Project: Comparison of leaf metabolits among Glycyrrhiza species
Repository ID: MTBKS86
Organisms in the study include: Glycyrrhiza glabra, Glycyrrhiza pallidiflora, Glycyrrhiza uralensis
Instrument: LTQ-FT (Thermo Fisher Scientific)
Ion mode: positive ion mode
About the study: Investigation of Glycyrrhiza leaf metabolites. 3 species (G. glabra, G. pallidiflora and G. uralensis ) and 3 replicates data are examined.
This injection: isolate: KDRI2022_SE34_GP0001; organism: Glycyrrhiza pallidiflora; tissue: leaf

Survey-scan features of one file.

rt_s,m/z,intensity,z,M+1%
341,292.840,3.1e4,-,-
341,1130.462,3.1e4,-,-
341,610.719,3.0e4,-,-
341,358.835,3.0e4,-,-
341,630.689,3.0e4,-,-
341,208.884,2.9e4,-,-
341,921.558,2.7e4,1,80
341,794.575,2.7e4,-,-
341,798.612,2.7e4,-,-
341,710.642,2.6e4,-,-
341,544.710,2.6e4,-,-
341,796.600,2.3e4,-,-
341,778.642,2.3e4,-,-
341,612.717,2.3e4,-,-
341,796.573,2.2e4,-,-
341,628.665,2.1e4,-,-
341,376.797,2.0e4,-,-
341,753.635,2.0e4,-,-
341,274.874,1.9e4,-,-
341,880.524,1.9e4,-,-
342,206.886,1.0e5,-,-
342,206.883,4.9e4,-,-
342,290.845,4.5e4,-,-
342,206.885,3.9e4,-,-
344,618.662,8.6e4,-,-
344,700.626,7.6e4,-,-
345,450.739,4.5e4,-,-
345,269.802,1.8e4,-,-
352,378.035,5.7e4,-,-
357,323.145,4.8e4,-,-
357,543.133,3.7e4,-,-
361,666.246,3.7e4,1,43
363,518.208,4.1e4,-,-
363,578.207,3.7e4,-,-
363,381.079,3.2e4,-,-
363,351.115,1.9e4,-,-
365,564.192,9.7e4,1,33
365,506.172,4.5e4,-,-
365,395.095,4.0e4,-,-
365,490.161,3.6e4,-,-
